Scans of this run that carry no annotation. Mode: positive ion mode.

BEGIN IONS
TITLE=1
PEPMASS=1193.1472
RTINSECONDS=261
126.0555 10
138.0551 47
144.0668 6
168.0660 46
186.0757 23
197.1281 5
204.0870 54
205.0884 5
268.1629 4
325.1897 10
366.1401 100
367.1440 14
396.2259 9
407.1665 4
509.3118 6
566.3295 4
731.2728 5
792.4926 4
END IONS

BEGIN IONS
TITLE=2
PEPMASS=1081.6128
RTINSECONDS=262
205.1185 36
280.1663 31
298.1775 31
390.2313 44
425.7503 100
426.2418 73
455.2712 38
482.2919 68
482.7936 37
538.8337 52
539.3360 35
572.3315 53
572.8307 44
729.4077 30
780.9462 35
784.9443 49
785.4461 32
862.4813 49
END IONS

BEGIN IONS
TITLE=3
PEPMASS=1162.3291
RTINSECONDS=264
226.1194 32
309.1565 16
327.1668 23
436.2558 15
440.2509 13
469.2787 20
511.2887 42
512.2925 14
624.3734 26
687.3829 100
687.8851 72
688.3868 31
697.3708 12
999.0635 19
999.5665 22
1000.0700 12
1051.5986 42
1052.5986 22
END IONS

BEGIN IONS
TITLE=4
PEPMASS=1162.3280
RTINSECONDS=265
226.1185 35
309.1560 14
327.1674 20
355.2356 12
436.2577 18
440.2541 16
469.2787 20
511.2890 40
624.3726 26
687.3829 100
687.8854 84
688.3882 31
697.3677 13
999.0655 20
999.5629 20
1051.6007 39
1052.5973 18
1056.1122 13
END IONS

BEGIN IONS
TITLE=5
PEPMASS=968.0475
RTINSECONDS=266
197.1299 15
198.1237 15
226.1198 100
227.1232 17
323.1716 21
328.1690 16
339.2003 30
341.1825 61
436.2547 20
438.2375 40
454.2608 20
507.2272 27
600.3166 30
906.4955 15
906.9950 15
964.5295 34
965.0182 15
965.5409 16
END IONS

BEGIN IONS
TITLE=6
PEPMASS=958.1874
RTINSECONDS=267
138.0540 12
168.0672 6
204.0895 10
226.1208 34
274.0962 8
323.1728 24
341.1808 10
366.1404 11
436.2555 12
438.2360 100
439.2407 22
440.2523 6
470.2453 9
481.2650 9
511.2883 13
598.3048 9
624.3753 16
697.3690 10
END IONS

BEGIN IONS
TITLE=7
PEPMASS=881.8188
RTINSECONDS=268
86.0964 12
198.1240 14
226.1194 100
323.1725 22
324.1551 11
339.1693 15
341.1841 63
436.2576 21
469.2791 12
484.7900 13
507.2237 16
533.3148 12
564.2842 12
624.3771 15
640.3844 21
879.2383 17
879.4921 19
879.7422 12
END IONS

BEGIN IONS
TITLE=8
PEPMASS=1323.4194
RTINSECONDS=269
169.1344 9
197.1288 16
296.1979 8
325.1884 15
396.2270 14
424.2586 17
495.2944 22
496.2975 7
509.3105 14
608.3782 24
609.3819 8
622.3938 9
666.3627 7
721.4618 17
834.5477 10
862.4794 11
1143.6569 7
1323.4200 100
END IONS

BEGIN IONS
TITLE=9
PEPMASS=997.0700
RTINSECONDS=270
136.0764 61
169.1340 91
183.1497 49
197.1299 100
205.1189 59
280.1667 69
325.1874 63
396.2272 56
426.2380 52
448.2321 49
572.3312 71
572.8334 57
603.3474 58
603.8513 59
608.3767 54
721.4646 52
729.4064 60
862.4833 52
END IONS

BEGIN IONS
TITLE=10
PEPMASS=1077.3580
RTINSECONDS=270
136.0763 37
197.1293 38
205.1194 50
280.1672 53
298.1767 39
417.2372 59
426.2365 68
438.2482 70
473.7792 48
530.3196 42
572.3320 100
572.8335 59
729.4056 46
772.4364 46
784.9452 51
785.4482 41
862.4805 76
863.4834 39
END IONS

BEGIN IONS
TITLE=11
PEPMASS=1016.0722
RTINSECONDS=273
143.1179 78
169.1335 100
171.1142 49
183.1510 51
197.1297 70
205.1201 47
280.1665 44
325.1890 92
396.2253 86
426.2364 37
509.3105 67
566.3320 36
572.3332 69
572.8322 46
622.3929 51
862.4858 53
973.2896 39
973.5417 43
END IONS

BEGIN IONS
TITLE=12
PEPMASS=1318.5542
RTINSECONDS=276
226.1196 39
300.1730 46
354.1788 50
369.1942 50
387.2053 47
453.2485 47
468.2634 62
552.3174 49
572.3320 51
784.9468 60
785.4471 59
862.4808 52
906.0375 48
906.5367 48
955.5700 50
956.0715 59
1143.6595 100
1144.6625 66
END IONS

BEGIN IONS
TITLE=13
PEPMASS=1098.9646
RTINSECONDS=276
141.1034 44
205.1194 55
226.1194 67
280.1654 46
298.1783 43
300.1725 76
354.1779 100
369.1935 70
387.2041 61
426.2354 51
453.2473 74
468.2617 77
552.3169 42
572.3318 82
572.8320 52
862.4846 52
873.5569 38
955.5715 36
END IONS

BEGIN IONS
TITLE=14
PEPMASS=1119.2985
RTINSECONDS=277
198.1248 11
226.1196 72
227.1227 8
323.1735 14
327.1673 9
341.1836 100
342.1870 20
355.2360 7
436.2570 10
440.2523 9
511.2900 19
533.3083 8
624.3729 16
887.4794 13
905.4889 20
906.4936 11
1051.5984 19
1052.6047 11
END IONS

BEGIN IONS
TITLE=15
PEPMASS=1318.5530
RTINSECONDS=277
300.1734 46
354.1792 56
369.1944 50
387.2054 42
453.2483 46
468.2639 56
552.3160 42
572.3320 57
784.9440 60
785.4466 58
862.4818 52
906.0345 48
906.5372 47
955.5714 56
956.0723 62
956.5762 40
1143.6586 100
1144.6594 67
END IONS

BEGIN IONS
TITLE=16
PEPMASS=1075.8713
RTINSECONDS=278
136.0775 15
183.1491 12
185.1685 10
211.1442 8
213.1557 10
215.1399 100
216.1440 12
226.1157 7
261.1237 7
310.2113 10
325.1888 7
354.1781 12
378.2025 26
379.2075 6
453.2501 9
552.3157 6
691.3558 6
740.3619 6
END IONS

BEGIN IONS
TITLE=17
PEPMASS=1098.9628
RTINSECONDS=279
136.0763 48
205.1188 42
226.1187 81
280.1673 68
300.1700 67
354.1804 75
369.1936 85
387.2042 51
408.2260 50
426.2377 51
453.2461 80
468.2631 70
552.3171 42
572.3316 100
572.8316 46
862.4771 58
906.5372 42
956.0713 48
END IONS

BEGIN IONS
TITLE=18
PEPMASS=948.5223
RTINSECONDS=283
110.0717 12
157.0985 13
183.1504 14
185.0933 24
211.1455 29
268.1306 83
286.1412 94
287.1446 12
326.2084 32
363.2039 12
371.2304 38
381.2145 65
382.2168 16
399.2255 61
400.2303 15
507.2264 27
845.4248 12
948.5229 100
END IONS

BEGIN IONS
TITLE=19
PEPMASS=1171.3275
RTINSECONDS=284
183.1510 10
197.1295 16
203.1217 12
211.1447 32
231.1165 11
310.2133 20
326.2090 33
328.1708 15
427.2372 15
438.3118 17
507.2254 10
540.3220 18
755.4515 16
969.5615 11
1062.5974 15
1062.9224 12
1094.2941 12
1171.3265 100
END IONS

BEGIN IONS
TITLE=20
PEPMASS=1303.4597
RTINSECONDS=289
183.1503 40
226.1195 96
323.1729 38
327.1681 46
355.2354 34
436.2561 51
440.2520 31
511.2894 83
572.3298 29
624.3755 100
625.3761 33
697.3737 31
784.9504 39
862.4791 36
1051.6008 79
1052.6055 55
1143.6569 53
1144.6559 39
END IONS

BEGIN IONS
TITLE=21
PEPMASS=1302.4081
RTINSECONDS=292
183.1501 6
226.1205 23
323.1736 22
327.1679 10
341.1837 7
355.2354 6
436.2585 15
438.2371 100
439.2394 22
440.2502 9
511.2900 18
624.3760 19
625.3759 7
784.9464 6
1051.6025 13
1052.6068 7
1059.6221 6
1143.6570 8
END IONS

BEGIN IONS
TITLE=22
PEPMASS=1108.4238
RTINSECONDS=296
183.1494 8
198.1230 7
211.1434 7
226.1190 50
323.1723 8
328.1539 6
345.1788 100
346.1802 12
408.2612 6
436.2584 32
437.2616 7
555.3131 11
556.3172 5
598.3082 8
640.3839 8
697.3677 7
780.4285 19
781.4266 8
END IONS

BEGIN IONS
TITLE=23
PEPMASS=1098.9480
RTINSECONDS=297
116.0709 19
185.0921 19
226.1201 37
227.1051 31
244.1308 18
268.1302 76
286.1413 100
371.2307 48
381.2147 74
382.2169 19
399.2253 76
400.2294 17
452.2888 20
507.2258 21
567.3516 22
1060.5918 25
1060.9261 23
1098.9482 55
END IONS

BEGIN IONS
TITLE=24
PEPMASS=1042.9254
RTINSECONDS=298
183.1496 10
211.1454 10
226.1190 32
323.1738 20
327.1679 7
339.2065 6
341.1826 10
436.2581 16
438.2369 100
439.2394 27
440.2457 8
470.2447 8
511.2917 10
598.3033 12
624.3741 6
640.3796 12
640.8876 6
1016.0803 6
END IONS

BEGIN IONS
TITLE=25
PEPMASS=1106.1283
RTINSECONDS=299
101.0698 12
183.1506 40
211.1459 44
226.1192 46
248.1326 12
286.1436 12
339.2074 19
345.1784 75
360.1960 100
361.1943 26
436.2585 37
452.2867 15
470.2448 16
488.2518 12
640.3864 25
640.8816 13
780.4260 14
1016.3345 13
END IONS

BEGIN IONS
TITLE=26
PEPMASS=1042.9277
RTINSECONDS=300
183.1501 15
198.1251 7
211.1459 11
226.1199 44
323.1731 24
327.1684 8
341.1821 12
342.1883 7
436.2576 16
438.2370 100
439.2393 28
440.2456 10
470.2456 10
511.2892 12
598.3058 10
624.3748 7
640.3826 10
697.3764 6
END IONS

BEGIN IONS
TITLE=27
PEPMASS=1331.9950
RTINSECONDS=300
183.1494 7
198.1250 4
226.1193 32
323.1732 5
327.1689 5
328.1563 4
345.1782 100
346.1810 14
408.2639 6
436.2560 24
437.2586 7
438.3083 5
540.3204 5
555.3154 19
556.3160 6
755.4549 4
780.4274 27
781.4325 12
END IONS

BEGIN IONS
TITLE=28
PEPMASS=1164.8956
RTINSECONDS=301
183.1501 24
211.1456 20
226.1195 81
323.1729 25
327.1693 20
345.1782 100
346.1817 16
399.2244 16
436.2567 58
511.2903 20
555.3170 17
598.3037 18
624.3735 18
687.3843 54
687.8857 39
688.3873 16
697.3736 17
780.4290 24
END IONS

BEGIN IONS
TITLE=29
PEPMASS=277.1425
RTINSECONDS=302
173.0536 12
201.0468 100
202.0463 4
219.0576 76
277.1413 5
END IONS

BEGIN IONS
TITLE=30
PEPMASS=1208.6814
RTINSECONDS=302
211.1457 4
226.1192 17
323.1727 16
327.1683 4
341.1832 9
436.2570 13
438.2366 100
439.2390 22
440.2468 7
470.2450 5
511.2878 8
598.3060 8
624.3743 8
755.4503 4
946.5380 5
1059.6233 10
1060.6278 6
1137.1465 4
END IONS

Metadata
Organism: Homo sapiens
Instrument: maXis
Study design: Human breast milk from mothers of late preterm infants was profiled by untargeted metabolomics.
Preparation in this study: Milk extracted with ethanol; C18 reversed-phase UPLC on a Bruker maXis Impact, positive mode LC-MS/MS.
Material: breast milk
Extract: ethanol
Clinical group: healthy
Method: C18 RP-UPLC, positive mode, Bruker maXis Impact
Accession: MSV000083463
